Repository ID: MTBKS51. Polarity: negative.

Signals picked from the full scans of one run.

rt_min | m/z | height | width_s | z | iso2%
18.45 | 529.749 | 3.0e0 | 4 | - | -
18.46 | 541.704 | 1.5e1 | 5 | - | -
18.46 | 388.784 | 6.1e0 | 7 | - | -
18.46 | 235.926 | 3.0e0 | 3 | - | -
18.47 | 174.880 | 1.8e1 | 3 | - | -
18.47 | 358.802 | 5.1e0 | 8 | - | -
18.47 | 305.874 | 3.3e0 | 5 | - | -
18.47 | 443.739 | 3.0e0 | 5 | - | -
18.48 | 173.870 | 3.4e1 | 7 | - | -
18.48 | 161.882 | 6.1e0 | 5 | - | -
18.49 | 307.860 | 2.6e1 | 4 | - | -
18.49 | 144.894 | 6.1e0 | 3 | - | -
18.49 | 615.704 | 7.1e0 | 3 | - | -
18.49 | 572.692 | 5.2e0 | 3 | - | -
18.49 | 210.946 | 5.1e0 | 3 | - | -
18.49 | 401.804 | 4.1e0 | 4 | - | -
18.50 | 656.702 | 6.2e0 | 4 | - | -
18.50 | 412.769 | 2.0e0 | 6 | - | -
18.51 | 218.870 | 1.5e1 | 4 | - | -
18.51 | 100.953 | 8.1e0 | 8 | - | -
18.51 | 171.875 | 5.4e0 | 5 | - | -
18.52 | 152.894 | 2.3e1 | 5 | - | -
18.52 | 456.776 | 5.1e0 | 3 | - | -
18.52 | 264.871 | 5.1e0 | 4 | - | -
18.52 | 194.898 | 5.1e0 | 6 | - | -
18.53 | 134.984 | 1.2e1 | 4 | - | -
18.53 | 420.785 | 8.1e0 | 6 | - | -
18.53 | 372.798 | 3.0e0 | 5 | - | -
18.54 | 158.888 | 7.1e0 | 5 | - | -
18.54 | 336.805 | 5.1e0 | 3 | - | -
18.54 | 646.625 | 4.1e0 | 6 | - | -
18.54 | 103.953 | 3.0e0 | 5 | - | -
18.54 | 206.974 | 1.9e1 | 4 | - | -
18.54 | 116.929 | 1.4e1 | 5 | - | -
18.54 | 150.916 | 8.8e0 | 4 | - | -
18.55 | 159.892 | 1.2e1 | 5 | - | -
18.55 | 146.892 | 6.1e0 | 5 | - | -
18.55 | 508.715 | 4.7e0 | 3 | - | -
18.56 | 263.865 | 3.0e1 | 6 | - | -
18.56 | 188.888 | 4.1e0 | 5 | - | -
